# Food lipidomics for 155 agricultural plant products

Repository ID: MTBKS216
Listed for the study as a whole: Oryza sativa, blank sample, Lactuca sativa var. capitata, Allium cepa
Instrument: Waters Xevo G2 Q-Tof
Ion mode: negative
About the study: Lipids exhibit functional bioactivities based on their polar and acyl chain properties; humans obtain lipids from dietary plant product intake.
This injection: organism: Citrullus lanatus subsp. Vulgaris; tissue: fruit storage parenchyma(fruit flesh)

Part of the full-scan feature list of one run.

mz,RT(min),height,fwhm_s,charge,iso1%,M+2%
859.699,6.85,4.7e2,3,-,-,-
257.819,6.85,2.4e2,4,-,-,-
1059.794,6.85,2.1e2,1,-,-,-
130.039,6.85,2.1e2,2,-,-,-
914.634,6.85,2.4e2,6,-,-,-
1445.939,6.86,4.2e2,4,-,-,-
255.822,6.86,3.9e2,2,-,-,-
221.843,6.86,2.0e2,2,-,-,-
920.678,6.86,2.6e2,2,-,-,-
1034.804,6.86,2.4e2,2,-,-,-
942.659,6.87,3.8e2,2,-,-,-
107.023,6.87,1.7e2,2,-,-,-
1447.948,6.87,1.7e2,3,-,-,-
187.946,6.88,3.8e2,2,-,-,-
148.054,6.88,3.0e2,3,-,-,-
138.020,6.88,2.6e2,2,-,-,-
110.035,6.88,1.9e2,2,-,-,-
106.039,6.88,2.0e2,2,-,-,-
199.805,6.89,5.2e2,5,-,-,-
124.053,6.89,2.9e2,2,-,-,-
133.040,6.89,2.8e2,2,-,-,-
320.710,6.89,2.2e2,2,-,-,-
144.881,6.90,5.5e2,3,-,-,-
954.628,6.90,2.6e2,3,-,-,-
134.037,6.90,2.3e2,3,-,-,-
299.190,6.90,1.6e2,2,-,-,-
120.058,6.90,1.6e2,5,-,-,-
322.720,6.90,2.5e2,5,-,-,-
221.845,6.90,2.3e2,2,-,-,-
324.709,6.90,1.7e2,2,-,-,-
925.702,6.91,4.1e2,2,-,-,-
148.048,6.91,2.4e2,2,-,-,-
1446.963,6.91,3.1e2,3,-,-,-
181.937,6.92,3.7e2,2,-,-,-
671.462,6.92,2.9e2,3,1,66,-
485.281,6.92,1.7e2,2,-,-,-
1445.956,6.93,3.1e2,2,-,-,-
201.802,6.93,1.5e2,3,-,-,-
219.847,6.94,4.8e2,5,-,-,-
107.023,6.94,3.0e2,2,-,-,-
142.879,6.94,4.5e2,2,-,-,-
257.817,6.95,2.7e2,2,-,-,-
243.897,6.95,2.3e2,3,-,-,-
142.885,6.95,2.2e2,4,-,-,-
137.030,6.95,2.3e2,2,-,-,-
199.807,6.96,4.0e2,1,-,-,-
136.046,6.96,2.2e2,3,-,-,-
181.938,6.96,1.6e2,4,-,-,-
255.818,6.97,3.0e2,2,-,-,-
162.840,6.97,1.9e2,4,-,-,-
671.472,6.97,3.5e2,2,-,-,-
243.902,6.97,4.0e2,2,-,-,-
199.804,6.97,3.6e2,2,-,-,-
160.843,6.98,1.7e2,3,-,-,-
322.710,6.98,2.7e2,4,-,-,-
146.967,6.99,3.9e2,5,-,-,-
144.884,6.99,2.9e2,1,-,-,-
671.462,6.99,3.9e2,3,-,-,-
137.039,7.00,2.1e2,3,-,-,-
324.711,7.00,2.1e2,5,-,-,-
695.477,7.00,1.6e2,2,-,-,-
106.044,7.01,3.5e2,1,-,-,-
182.835,7.01,3.1e2,2,-,-,-
136.050,7.02,1.6e2,3,-,-,-
121.041,7.02,2.6e2,2,-,-,-
134.036,7.03,3.5e2,1,-,-,-
199.806,7.03,2.7e2,2,-,-,-
182.839,7.03,1.9e2,2,-,-,-
672.466,7.04,3.2e2,2,-,-,-
322.714,7.04,2.6e2,2,-,-,-
137.038,7.04,1.7e2,2,-,-,-
243.900,7.05,4.2e2,2,-,-,-
221.839,7.05,4.4e2,2,-,-,-
137.031,7.05,1.6e2,2,-,-,-
158.043,7.06,2.0e2,2,-,-,-
785.685,7.06,1.5e2,1,-,-,-
187.943,7.06,2.6e2,2,-,-,-
257.817,7.06,1.8e2,1,-,-,-
1446.946,7.07,1.6e2,2,-,-,-
871.708,7.07,4.8e2,1,-,-,-
124.051,7.07,1.7e2,2,-,-,-
318.718,7.07,1.6e2,3,-,-,-
142.882,7.07,5.1e2,2,-,-,-
669.450,7.07,3.9e2,1,-,-,-
107.023,7.07,3.2e2,4,-,-,-
1036.793,7.07,1.5e2,2,-,-,-
671.466,7.08,2.5e2,4,-,-,-
123.057,7.08,2.3e2,3,-,-,-
148.053,7.08,1.8e2,3,-,-,-
119.024,7.08,2.0e2,1,-,-,-
122.035,7.09,1.9e2,3,-,-,-
201.804,7.09,1.7e2,2,-,-,-
1447.948,7.10,4.6e2,3,-,-,-
1448.972,7.10,3.6e2,3,-,-,-
915.723,7.10,3.6e2,3,1,82,-
139.007,7.10,3.4e2,2,-,-,-
124.053,7.10,1.8e2,2,-,-,-
150.064,7.10,1.7e2,2,-,-,-
871.694,7.10,2.8e2,3,-,-,-
107.028,7.10,2.2e2,2,-,-,-
1447.964,7.11,4.5e2,5,-,-,-
1036.816,7.11,3.1e2,2,-,-,-
136.055,7.12,4.0e2,2,-,-,-
181.938,7.12,2.5e2,2,-,-,-
1449.982,7.12,1.6e2,3,-,-,-
257.819,7.12,2.7e2,3,-,-,-
182.833,7.12,1.5e2,2,-,-,-
120.057,7.12,2.0e2,2,-,-,-
144.878,7.14,4.4e2,3,-,-,-
243.896,7.14,3.5e2,3,-,-,-
255.821,7.14,2.8e2,6,-,-,-
697.481,7.14,1.7e2,3,-,-,-
148.051,7.14,1.7e2,1,-,-,-
221.848,7.15,3.1e2,2,-,-,-
146.967,7.15,4.7e2,1,-,-,-
870.680,7.15,2.2e2,3,-,-,-
670.455,7.15,1.5e2,3,-,-,-
219.846,7.16,4.0e2,3,-,-,-
158.978,7.16,4.7e2,5,-,-,-
137.037,7.17,2.6e2,2,-,-,-
124.051,7.17,2.1e2,3,-,-,-
1448.956,7.17,4.0e2,5,-,-,-
182.840,7.17,3.8e2,1,-,-,-
257.818,7.17,2.5e2,2,-,-,-
134.040,7.17,1.8e2,2,-,-,-
299.203,7.18,4.2e2,5,-,-,-
169.879,7.18,1.7e2,3,-,-,-
162.839,7.18,1.5e2,1,-,-,-
669.461,7.19,3.7e2,3,-,-,-
671.467,7.19,3.3e2,3,-,-,-
1062.820,7.19,1.6e2,1,-,-,-
107.025,7.20,3.4e2,2,-,-,-
324.716,7.20,2.0e2,3,-,-,-
243.902,7.20,3.2e2,2,-,-,-
106.041,7.20,3.2e2,4,-,-,-
123.058,7.20,2.5e2,3,-,-,-
322.717,7.21,3.1e2,2,-,-,-
670.439,7.21,3.0e2,2,-,-,-
137.006,7.21,2.8e2,4,-,-,-
1448.984,7.22,2.6e2,1,-,-,-
144.057,7.22,1.8e2,1,-,-,-
134.036,7.22,2.2e2,3,-,-,-
219.849,7.23,4.1e2,4,-,-,-
146.964,7.23,2.8e2,3,-,-,-
122.037,7.23,1.5e2,6,-,-,-
669.445,7.23,4.0e2,3,-,-,-
106.038,7.23,3.9e2,2,-,-,-
144.884,7.24,5.4e2,5,-,-,-
107.025,7.24,4.8e2,1,-,-,-
1447.959,7.24,3.9e2,3,-,-,-
121.041,7.24,3.4e2,2,-,-,-
255.821,7.24,2.9e2,3,-,-,-
1449.981,7.24,1.6e2,4,-,-,-
137.010,7.24,1.6e2,3,-,-,-
322.713,7.25,3.5e2,3,-,-,-
263.888,7.25,1.9e2,2,-,-,-
320.715,7.25,3.9e2,4,-,-,-
142.879,7.25,3.5e2,2,-,-,-
136.050,7.25,1.5e2,2,-,-,-
148.054,7.26,2.3e2,3,-,-,-
187.942,7.26,1.5e2,2,-,-,-
257.819,7.27,3.1e2,2,-,-,-
324.710,7.27,2.0e2,3,-,-,-
120.057,7.28,1.5e2,2,-,-,-
142.886,7.29,2.5e2,2,-,-,-
181.939,7.29,1.9e2,3,-,-,-
106.043,7.29,3.9e2,3,-,-,-
162.837,7.29,1.5e2,2,-,-,-
199.810,7.30,2.8e2,5,-,-,-
146.967,7.30,4.1e2,2,-,-,-
695.470,7.30,2.5e2,2,-,-,-
148.050,7.30,1.7e2,2,-,-,-
1449.994,7.32,3.1e2,3,-,-,-
142.882,7.32,2.5e2,3,-,-,-
318.714,7.32,1.6e2,3,-,-,-
181.932,7.33,5.3e2,2,-,-,-
1450.978,7.33,3.1e2,5,-,-,-
257.824,7.33,2.5e2,2,-,-,-
123.057,7.33,3.6e2,2,-,-,-
243.899,7.34,2.8e2,3,-,-,-
113.000,7.34,2.0e2,2,-,-,-
669.456,7.34,1.9e2,3,-,-,-
107.025,7.34,3.1e2,2,-,-,-
106.037,7.34,1.8e2,2,-,-,-
134.036,7.35,2.8e2,4,-,-,-
734.462,7.35,1.7e2,2,-,-,-
142.877,7.35,2.7e2,2,-,-,-
136.051,7.35,2.1e2,3,-,-,-
257.816,7.36,2.5e2,2,-,-,-
137.021,7.36,2.3e2,2,-,-,-
1451.007,7.37,1.7e2,3,-,-,-
243.894,7.37,2.6e2,2,-,-,-
693.455,7.37,1.7e2,1,-,-,-
148.054,7.37,2.8e2,3,-,-,-
144.886,7.37,2.8e2,3,-,-,-
142.885,7.38,3.0e2,2,-,-,-
127.049,7.38,2.1e2,2,-,-,-
257.821,7.39,4.1e2,2,-,-,-
130.041,7.39,2.5e2,3,-,-,-
136.053,7.39,3.7e2,3,-,-,-
